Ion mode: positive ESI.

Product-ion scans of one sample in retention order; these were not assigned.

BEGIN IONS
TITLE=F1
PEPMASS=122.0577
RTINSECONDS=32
77.0390 10
122.0574 100
END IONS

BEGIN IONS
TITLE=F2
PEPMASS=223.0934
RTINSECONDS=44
81.8903 2
86.0582 5
90.0407 2
128.0652 2
132.0470 100
133.0518 8
134.0604 10
148.0774 2
156.0354 2
164.0182 2
169.0978 3
176.9827 3
178.1228 2
179.1144 5
180.0763 2
204.0782 2
206.0648 5
223.0946 22
END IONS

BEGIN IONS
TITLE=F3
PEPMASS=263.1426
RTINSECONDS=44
81.0351 9
84.0455 6
93.0465 10
118.0663 6
122.0877 6
126.0898 31
134.0268 5
150.0614 13
151.0978 7
166.0484 9
172.0964 100
173.1003 28
177.0695 6
188.0864 5
200.1113 5
226.1125 7
245.0878 5
263.1420 13
END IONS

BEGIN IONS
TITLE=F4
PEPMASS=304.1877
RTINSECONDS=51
86.0948 65
102.0556 16
114.0929 12
119.0736 9
138.0901 9
159.1105 100
160.1208 15
165.0647 11
185.1656 42
187.1054 48
188.1221 10
210.1158 8
212.0406 8
213.0807 11
213.1571 25
215.0813 9
257.1101 10
304.1841 12
END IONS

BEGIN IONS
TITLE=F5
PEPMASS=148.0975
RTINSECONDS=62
77.0004 2
82.0555 2
89.0171 3
89.0622 5
96.0845 3
98.0340 14
112.0497 2
112.0912 3
113.0576 73
113.0880 2
114.0657 7
126.0652 15
127.0057 2
130.0490 2
134.0319 3
140.0805 63
141.0887 5
148.0968 100
END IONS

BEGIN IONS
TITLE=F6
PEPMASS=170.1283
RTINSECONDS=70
85.0659 8
86.0978 10
100.1122 19
113.9659 7
123.0818 7
132.0807 6
139.0047 10
142.0948 11
142.1330 7
146.0763 8
170.1281 100
END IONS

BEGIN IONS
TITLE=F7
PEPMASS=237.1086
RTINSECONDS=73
84.0780 4
88.0238 3
101.0560 3
111.0516 3
113.0557 5
122.0107 3
146.0619 100
147.0639 8
148.0472 2
151.0938 4
151.9688 4
163.1297 6
172.0756 3
178.0352 6
194.0146 3
237.1075 19
END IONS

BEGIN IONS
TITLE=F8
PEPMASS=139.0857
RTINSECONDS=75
78.9811 4
96.9960 13
98.9762 13
102.0219 6
111.0894 3
113.0211 6
116.9872 8
124.0630 17
139.0854 100
END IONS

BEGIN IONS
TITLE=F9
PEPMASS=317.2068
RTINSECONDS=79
105.0323 6
149.0592 13
156.0940 8
165.0654 7
172.1044 7
172.1353 76
173.1273 11
182.1141 15
201.1229 38
202.1338 8
217.1510 10
219.1317 33
229.1525 14
255.1098 7
300.0962 8
308.6719 7
315.2006 9
317.2065 100
END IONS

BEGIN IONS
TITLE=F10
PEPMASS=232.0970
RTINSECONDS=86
84.0564 8
99.0290 5
100.0623 4
110.0937 6
123.0216 3
124.0530 7
138.0507 4
139.0688 7
160.1068 8
169.0222 6
172.0749 5
181.0750 6
186.0649 7
186.2344 6
187.0720 5
232.0957 100
END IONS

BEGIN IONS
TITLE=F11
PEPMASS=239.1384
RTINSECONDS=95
84.0822 6
124.0752 10
134.0613 19
138.0617 6
138.0902 6
143.9965 6
147.1116 6
150.0960 8
152.0701 28
155.0308 6
166.0520 6
166.0988 6
171.1187 7
198.1106 7
208.1244 6
215.1188 7
225.0969 7
239.1401 100
END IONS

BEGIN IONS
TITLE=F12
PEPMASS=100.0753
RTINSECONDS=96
100.0216 10
100.0508 7
100.0761 100
END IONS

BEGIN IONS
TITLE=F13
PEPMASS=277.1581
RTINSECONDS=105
84.0812 10
86.0951 13
110.0973 5
116.0712 5
140.1042 15
141.0901 6
142.0834 8
147.1086 5
158.0944 5
173.1258 11
175.0385 6
182.0428 5
186.1138 100
187.1132 14
218.0895 8
244.1378 5
245.0323 9
260.1402 7
END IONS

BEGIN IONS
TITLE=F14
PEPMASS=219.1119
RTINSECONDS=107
105.0674 16
117.0561 13
120.0733 6
131.0740 8
134.0616 20
149.0126 16
151.0578 11
160.0786 100
161.0782 16
174.9664 9
177.0990 8
180.0287 9
184.0755 8
187.0138 10
200.1280 13
201.0967 11
202.0512 10
219.1133 10
END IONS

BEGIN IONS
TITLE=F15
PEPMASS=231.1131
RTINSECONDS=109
111.0274 12
116.0776 10
116.9712 13
129.0679 10
130.0522 16
145.0729 11
146.0639 10
158.0943 100
159.0988 16
168.0785 17
184.0819 12
188.0724 24
188.1389 12
210.0971 11
214.0859 71
221.1128 10
224.0782 13
231.1103 92
END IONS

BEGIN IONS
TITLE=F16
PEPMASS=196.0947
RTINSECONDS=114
74.9307 8
116.0686 10
116.9867 10
150.0885 10
152.1431 10
168.0484 10
173.9817 7
174.0265 13
196.0922 100
END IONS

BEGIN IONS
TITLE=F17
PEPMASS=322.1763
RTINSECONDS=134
84.0839 4
86.0980 6
108.0459 13
110.0706 4
138.0907 38
139.0938 5
163.0850 19
168.0668 17
178.1220 6
181.0976 100
182.0902 5
185.0929 53
186.0927 5
195.0906 5
223.0637 5
307.1691 4
320.1376 5
322.1767 14
END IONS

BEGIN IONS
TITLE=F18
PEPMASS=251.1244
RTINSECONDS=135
97.0993 3
114.0920 3
120.0448 5
120.0812 6
133.0462 4
152.0372 3
160.0777 100
161.0802 11
165.0552 3
181.0718 3
186.0762 4
192.0375 3
193.0482 3
195.0583 4
202.0928 3
204.0757 4
234.0856 4
251.1229 25
END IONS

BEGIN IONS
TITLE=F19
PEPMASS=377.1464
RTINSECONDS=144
84.0430 15
86.0960 16
88.0340 15
116.0696 20
120.0813 45
129.1013 29
132.0775 15
132.1036 28
171.0760 17
172.1231 16
189.0962 16
210.0863 15
215.1347 25
233.1652 38
247.0698 18
375.1426 18
375.1894 16
377.1422 100
END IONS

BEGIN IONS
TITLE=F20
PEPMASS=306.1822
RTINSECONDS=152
86.0958 23
120.0807 32
136.0798 25
149.0690 22
167.0801 25
173.1031 18
182.0825 18
186.0552 20
193.0986 14
211.1310 15
232.1215 26
242.0956 15
271.1435 16
289.1585 26
290.1561 21
291.0879 21
304.1467 30
306.1813 100
END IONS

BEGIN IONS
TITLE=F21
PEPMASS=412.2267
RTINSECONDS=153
108.0815 22
126.0908 9
135.0572 4
136.0761 13
138.0871 4
148.0755 10
150.0916 4
154.0854 4
166.0877 9
176.0799 4
178.0867 4
195.0892 4
196.0966 100
197.0989 8
273.1619 6
291.1773 7
319.1605 3
321.1787 10
END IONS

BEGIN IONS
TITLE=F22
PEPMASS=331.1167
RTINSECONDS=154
84.0789 16
103.0515 17
107.0472 12
120.0816 14
123.0440 61
145.0995 13
149.0605 100
150.0424 17
156.0801 16
161.0604 38
166.0886 13
185.0764 13
198.0617 13
228.1035 12
295.0977 14
314.1080 13
314.1436 17
329.1454 26
END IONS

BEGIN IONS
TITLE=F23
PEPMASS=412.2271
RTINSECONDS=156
86.0951 9
96.0804 3
108.0788 4
120.0807 5
126.0927 5
136.0752 11
137.0779 7
180.1007 4
194.0821 5
196.0963 100
197.0986 13
198.0996 3
210.1101 4
319.1664 4
321.1793 24
394.2222 6
410.1662 4
410.2083 5
END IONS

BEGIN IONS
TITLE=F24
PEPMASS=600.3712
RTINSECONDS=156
86.0971 75
116.0691 32
143.1151 73
164.0723 48
171.1145 100
182.0776 35
203.1381 39
229.1545 47
242.1495 62
286.1466 31
313.2263 39
341.2171 46
412.2462 38
429.2328 33
483.3273 33
511.3238 47
598.1962 29
598.3152 34
END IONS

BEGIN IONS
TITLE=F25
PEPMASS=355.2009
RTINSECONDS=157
86.0989 11
91.0549 5
103.0509 5
120.0815 8
128.0480 12
131.0527 4
146.0597 35
150.0362 5
152.0714 13
166.0876 6
180.0703 4
194.0802 10
212.0924 27
214.0536 29
222.1234 4
229.0363 4
353.1848 5
355.2022 100
END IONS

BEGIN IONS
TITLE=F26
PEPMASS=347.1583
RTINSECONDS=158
86.0942 10
120.0797 9
121.0645 9
122.0980 6
129.1014 8
134.0969 7
135.1152 10
140.1037 8
145.1017 12
177.0696 9
187.0853 7
204.0675 12
245.0391 7
302.1810 6
311.1550 11
339.6741 7
345.1425 12
347.1597 100
END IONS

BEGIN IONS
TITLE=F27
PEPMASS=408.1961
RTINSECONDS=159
120.0720 11
200.1035 12
201.1386 17
214.1234 12
229.1319 47
245.1326 12
246.0974 12
257.1278 100
258.1329 17
299.1360 27
300.1467 10
306.1217 13
317.1487 43
318.1519 17
349.1231 58
350.1297 13
391.1678 11
408.1926 18
END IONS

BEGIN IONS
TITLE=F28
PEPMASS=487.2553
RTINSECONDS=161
86.0975 8
166.0846 11
180.1023 7
194.0829 14
199.1105 7
210.1125 8
212.1168 9
243.1341 7
272.1357 9
284.1385 11
288.1333 13
332.1618 20
333.1417 8
344.1631 12
347.1454 16
484.3038 42
485.3069 12
487.2566 100
END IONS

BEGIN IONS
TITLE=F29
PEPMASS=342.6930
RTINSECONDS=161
83.0836 28
85.0254 14
96.0455 20
120.0784 15
126.0905 100
130.0624 14
146.0597 21
164.0705 16
165.0696 14
180.0983 21
207.0905 23
210.1129 16
211.1251 15
225.1386 14
270.1364 15
283.1414 15
285.1572 26
329.1533 16
END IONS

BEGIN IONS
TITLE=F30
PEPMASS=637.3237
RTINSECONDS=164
164.0704 5
195.0915 5
197.1078 5
209.1072 5
210.1142 6
211.1222 12
225.1373 9
269.1288 18
270.1348 10
271.1442 14
283.1440 6
284.1524 9
285.1595 19
343.1650 78
344.1722 100
345.1756 26
469.2595 8
637.3234 81
END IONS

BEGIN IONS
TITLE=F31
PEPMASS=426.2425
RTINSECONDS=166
86.0972 6
120.0805 3
136.0750 13
148.0767 3
150.0931 4
210.1127 100
211.1136 5
223.0968 5
224.0956 2
224.1277 8
228.1496 2
231.1139 3
246.0833 2
335.1967 13
394.2193 4
424.1839 2
END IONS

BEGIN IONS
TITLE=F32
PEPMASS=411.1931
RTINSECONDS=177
107.0466 11
122.0584 10
126.0861 11
160.0961 9
167.0826 12
174.1184 9
202.0330 12
217.1324 11
243.1124 15
244.1194 15
245.1280 63
246.1327 12
258.1461 10
287.1367 23
303.1676 10
304.1447 20
305.1484 100
363.1526 10
END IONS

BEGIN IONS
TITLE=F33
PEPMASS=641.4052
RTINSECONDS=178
210.1127 32
211.1230 29
212.1301 17
229.1306 18
285.1597 42
301.1563 25
302.1579 26
303.1707 25
343.1638 72
344.1704 50
345.1761 29
408.2237 17
433.1996 25
468.2480 96
469.2542 40
593.3340 100
594.3398 41
639.3729 24
END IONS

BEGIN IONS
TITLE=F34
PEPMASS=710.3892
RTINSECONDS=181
225.1369 14
233.1073 15
293.1286 48
294.1387 12
326.1642 31
327.1718 17
379.1653 15
386.1851 15
458.2015 15
459.2160 42
460.2230 59
461.2232 13
585.3071 82
586.3060 39
706.3838 15
707.3840 34
708.3810 60
710.3896 100
END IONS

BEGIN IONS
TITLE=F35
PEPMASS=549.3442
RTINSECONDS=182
136.0760 3
195.0927 3
197.1044 5
211.1231 5
225.1382 18
226.1470 4
227.1530 6
239.1539 4
241.1685 5
271.1440 4
299.1754 54
300.1826 48
301.1880 11
424.2616 9
425.2656 12
426.2728 7
547.3279 14
549.3437 100
END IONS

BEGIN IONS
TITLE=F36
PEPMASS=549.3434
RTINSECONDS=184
164.0681 7
195.0892 7
196.0985 8
197.1048 7
209.1094 9
211.1214 10
225.1395 31
227.1528 9
239.1555 14
283.1399 8
299.1755 100
300.1833 100
301.1876 24
424.2567 8
425.2724 10
426.2712 7
547.3322 20
549.3407 93
END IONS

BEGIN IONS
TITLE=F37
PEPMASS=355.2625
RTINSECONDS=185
105.0707 39
119.0873 30
133.1019 52
142.0772 20
145.0999 37
147.1155 46
157.0991 52
158.1086 21
159.1138 21
165.0885 23
171.1147 22
199.1461 26
225.1547 22
241.1975 20
259.1723 21
319.2357 23
353.2430 51
355.2595 100
END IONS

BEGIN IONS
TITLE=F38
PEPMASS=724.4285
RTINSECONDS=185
133.0735 9
150.0928 44
160.0743 9
257.1254 13
261.1572 15
263.1730 9
271.1422 9
275.1772 10
289.1537 13
291.1750 14
293.1801 19
344.1742 10
345.1801 29
358.1906 13
468.2417 10
470.2684 18
722.4061 23
724.4272 100
END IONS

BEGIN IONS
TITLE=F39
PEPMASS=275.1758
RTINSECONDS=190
81.0701 5
97.1020 6
102.0375 4
118.0711 6
122.0919 22
124.1106 7
135.0687 9
147.1111 7
150.0892 100
151.0917 22
152.1073 9
171.1217 4
172.1272 6
179.1405 9
211.0370 6
235.1191 6
254.1550 6
275.1717 13
END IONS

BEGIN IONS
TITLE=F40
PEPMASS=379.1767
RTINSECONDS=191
130.0672 3
147.1190 2
157.0673 2
170.0699 5
172.0865 10
173.0872 7
175.1129 3
198.0672 22
199.0699 5
216.0769 19
217.0829 7
223.1503 2
243.0873 100
244.0894 22
257.1106 2
288.1203 79
289.1231 11
353.7481 2
END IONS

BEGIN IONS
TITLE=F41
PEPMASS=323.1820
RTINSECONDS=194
77.0037 11
86.0959 9
96.0938 9
106.0627 8
109.1033 10
119.0858 8
166.0618 8
180.1348 16
194.0949 18
195.0994 13
206.1647 9
207.0962 14
208.1089 17
220.1075 13
271.0865 9
285.1697 9
308.2255 15
323.1835 100
END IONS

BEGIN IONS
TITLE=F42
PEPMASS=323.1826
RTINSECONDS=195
109.0999 12
128.1070 10
131.0681 10
136.0461 13
163.0634 11
167.1429 12
193.1312 9
207.0938 10
228.1494 18
240.1271 10
248.0974 11
252.1350 19
267.1961 12
283.1790 9
290.0760 10
304.1761 16
308.2291 10
323.1813 100
END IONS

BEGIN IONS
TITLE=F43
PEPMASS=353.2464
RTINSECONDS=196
128.0599 40
133.0983 40
145.1034 52
152.0683 32
159.1237 29
165.0284 38
168.0885 43
170.1007 70
183.1130 38
218.2070 33
248.0175 30
271.1298 40
285.1998 31
317.2282 42
333.2141 41
335.2070 81
351.1717 41
351.2060 100
END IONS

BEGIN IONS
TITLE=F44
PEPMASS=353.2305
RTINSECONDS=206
93.0689 9
107.0475 7
123.1149 10
135.0615 6
135.1164 9
139.0783 6
147.0843 7
155.0819 10
172.1189 6
186.1504 7
191.1394 9
192.1054 6
213.1696 6
251.1227 6
271.1685 6
283.2404 6
335.2216 7
353.2307 100
END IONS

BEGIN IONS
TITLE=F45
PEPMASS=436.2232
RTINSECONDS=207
83.0843 8
165.0681 8
179.0857 8
192.0770 7
208.0744 8
236.0985 9
237.0966 14
238.1049 14
251.1176 100
252.1183 19
276.1937 8
293.1253 7
309.1284 7
311.1411 79
312.1442 22
339.2328 8
376.2022 20
436.2238 27
END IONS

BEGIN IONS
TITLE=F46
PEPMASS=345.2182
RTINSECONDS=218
118.0631 6
146.0591 12
147.0567 11
161.0722 10
170.0587 10
172.0402 6
184.0756 21
185.0728 13
198.0905 5
199.0859 6
200.0921 5
205.0627 5
206.0707 8
216.0613 5
219.0734 15
284.1990 14
285.1959 41
345.2160 100
END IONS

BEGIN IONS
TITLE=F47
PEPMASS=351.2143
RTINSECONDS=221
85.0283 12
96.0881 9
97.0615 10
100.9901 13
133.0949 11
147.1173 12
165.0694 10
174.1022 8
199.1555 10
215.1886 10
221.1150 12
229.0753 11
235.1210 11
257.1508 9
270.0724 17
291.2088 9
317.2111 13
351.2134 100
END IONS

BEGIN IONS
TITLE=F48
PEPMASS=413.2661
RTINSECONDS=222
95.0872 1
107.0871 1
113.0450 1
123.1150 1
161.1377 1
175.1165 2
217.1912 1
304.1347 2
305.2170 1
333.1585 2
336.1336 2
357.2145 1
392.7593 3
393.2022 1
401.7476 2
410.7591 2
411.2722 10
413.2663 100
END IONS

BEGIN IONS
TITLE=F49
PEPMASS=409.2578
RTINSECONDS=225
96.0832 7
131.0832 9
145.0636 7
157.0945 9
197.1604 8
243.1392 7
287.2149 7
332.1494 7
348.3047 7
355.1816 7
362.2576 7
368.1789 9
375.1741 7
390.2712 8
394.2169 8
407.2763 13
407.3256 16
409.2531 100
END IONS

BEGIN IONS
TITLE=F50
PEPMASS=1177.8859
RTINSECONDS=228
135.1169 2
147.1180 3
149.1322 2
161.1312 3
175.1493 3
195.1370 3
201.1622 3
215.1777 4
243.2102 4
261.1854 4
339.2682 4
357.2785 100
358.2824 25
359.2868 3
375.2893 37
376.2929 8
749.5726 11
750.5758 4
END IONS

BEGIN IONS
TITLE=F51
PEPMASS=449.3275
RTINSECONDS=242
93.0712 12
145.0991 10
146.1067 16
147.1188 13
168.0946 10
171.1206 12
195.1173 9
197.1336 12
251.1781 14
269.1882 43
270.1976 15
287.2002 100
288.2054 28
305.2102 18
389.2403 9
411.2864 18
447.2888 10
449.3303 74
END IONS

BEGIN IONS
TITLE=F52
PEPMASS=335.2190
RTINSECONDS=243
89.0610 7
96.0439 5
112.0459 6
135.1175 5
138.0987 7
141.0898 7
151.0776 9
152.0772 15
175.0620 6
196.1441 8
197.1296 7
204.0961 5
208.1497 7
211.1357 6
229.0801 6
233.0482 6
301.2584 7
335.2232 100
END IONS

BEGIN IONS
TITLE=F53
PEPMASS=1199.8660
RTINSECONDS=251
415.2827 100
416.2855 25
417.2869 4
433.2924 15
434.2953 2
807.5748 21
808.5787 8
809.5825 3
END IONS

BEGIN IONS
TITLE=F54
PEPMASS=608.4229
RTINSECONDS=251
109.1001 7
167.1076 6
357.2787 100
358.2822 22
395.2239 12
403.2715 13
403.7700 6
412.2691 13
413.2374 51
414.2370 8
421.2829 8
431.2450 81
432.2490 17
433.2514 7
449.2609 47
450.2511 14
467.2682 30
608.4206 13
END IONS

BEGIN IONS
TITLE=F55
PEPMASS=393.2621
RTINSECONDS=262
115.0491 14
116.9147 7
133.0577 8
149.1317 11
157.0999 7
176.1228 11
177.1295 8
191.0740 9
210.1415 8
227.1462 7
273.1482 8
281.2271 12
294.0516 8
305.2564 8
316.0400 7
335.1527 8
341.6855 12
393.2632 100
END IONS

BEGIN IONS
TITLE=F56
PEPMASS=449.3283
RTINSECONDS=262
107.0826 16
116.0653 14
121.1020 16
147.0825 15
157.1037 17
173.1365 32
203.0842 15
266.1659 14
269.1923 21
270.1601 14
273.1915 18
287.2033 100
288.2060 23
317.2498 16
430.3270 19
432.3208 14
447.2741 25
449.3223 52
END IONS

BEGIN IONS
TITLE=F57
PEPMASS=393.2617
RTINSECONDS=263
105.0619 5
109.0963 6
173.0952 5
175.1505 12
253.1965 8
263.0168 5
275.2401 5
309.2541 6
312.9050 6
334.1768 3
337.2206 4
337.3930 4
355.2626 14
356.2610 5
373.2762 11
393.2628 100
END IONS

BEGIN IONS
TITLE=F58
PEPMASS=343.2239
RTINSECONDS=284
111.0444 6
123.0410 9
133.1020 5
148.1162 7
173.1227 8
183.0593 6
214.9725 11
287.2401 4
288.9026 6
303.2258 8
317.1552 6
328.1233 4
343.2242 100
END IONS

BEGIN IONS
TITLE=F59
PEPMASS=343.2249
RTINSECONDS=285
83.0480 10
111.0739 6
127.0761 6
131.0398 10
137.0556 8
145.1022 11
185.1039 8
190.1756 8
213.0937 8
215.0293 9
233.1533 7
267.1090 7
303.2348 8
323.2021 9
338.0651 7
340.1275 6
341.2006 26
343.2236 100
END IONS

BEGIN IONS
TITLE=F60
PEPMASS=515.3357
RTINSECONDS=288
75.0237 8
162.1287 8
195.1333 8
197.1389 7
219.0360 7
223.1764 9
293.2054 6
317.1687 10
330.1562 15
335.2462 8
336.1906 11
339.1803 11
408.1965 7
428.2881 10
430.1274 6
439.2603 8
505.1832 7
515.3309 100
END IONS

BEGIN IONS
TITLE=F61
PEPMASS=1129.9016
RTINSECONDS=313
95.0846 4
163.1472 9
173.1354 5
175.1483 4
195.1417 7
205.1930 4
209.1531 4
237.1879 4
249.1858 4
263.2003 5
277.2169 6
323.2744 12
341.2858 9
342.2838 5
359.2946 100
360.2996 29
735.5941 11
753.6049 11
END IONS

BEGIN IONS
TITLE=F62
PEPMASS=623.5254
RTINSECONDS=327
99.0410 4
112.0747 3
123.0422 4
133.0725 3
157.0180 4
162.9625 4
189.9340 4
212.9173 3
223.0916 4
233.1349 4
245.9460 4
319.1819 4
323.2567 100
324.2575 19
325.2534 4
359.2674 6
413.9871 4
540.0071 3
END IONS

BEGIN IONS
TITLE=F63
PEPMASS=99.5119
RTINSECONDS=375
87.0032 80
89.0027 61
96.0133 61
97.0098 100
97.0285 65
END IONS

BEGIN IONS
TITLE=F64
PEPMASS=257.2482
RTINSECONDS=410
85.1017 15
89.0595 5
99.1172 10
101.0606 8
107.0859 6
108.0844 5
133.0735 6
139.1166 8
176.0852 11
212.0045 7
214.9594 6
215.2117 10
221.1129 7
233.8990 8
234.0013 6
252.8976 7
252.9494 5
257.2493 100
END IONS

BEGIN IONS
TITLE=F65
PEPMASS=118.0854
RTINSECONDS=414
94.9361 12
96.0096 12
106.0123 12
118.0875 100
END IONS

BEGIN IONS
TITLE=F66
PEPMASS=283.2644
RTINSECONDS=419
82.0753 10
87.0816 10
97.0978 17
125.1331 12
134.9566 13
135.1212 10
137.1314 10
139.1150 20
153.1205 12
167.1958 18
177.1643 13
181.1549 23
223.2471 11
247.2417 100
265.2468 24
266.2455 17
269.2457 12
279.9055 11
END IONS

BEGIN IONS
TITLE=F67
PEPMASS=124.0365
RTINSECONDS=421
98.0063 20
124.0342 100
END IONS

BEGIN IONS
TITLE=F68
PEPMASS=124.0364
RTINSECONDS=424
101.0115 29
124.0353 100
END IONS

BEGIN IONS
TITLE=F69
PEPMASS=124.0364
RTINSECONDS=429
83.0587 28
124.0373 100
END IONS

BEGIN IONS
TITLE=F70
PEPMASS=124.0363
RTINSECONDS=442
84.0466 21
124.0401 100
END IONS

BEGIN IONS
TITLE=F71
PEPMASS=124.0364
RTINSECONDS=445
123.0620 15
123.0824 10
123.0963 24
123.8461 14
124.0372 59
124.0886 100
END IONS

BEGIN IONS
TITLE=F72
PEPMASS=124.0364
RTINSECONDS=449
83.0586 35
124.0374 100
END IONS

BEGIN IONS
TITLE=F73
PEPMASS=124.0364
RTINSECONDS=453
83.0597 22
124.0393 100
END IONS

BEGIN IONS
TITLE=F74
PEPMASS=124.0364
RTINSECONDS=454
84.0506 22
124.0334 100
END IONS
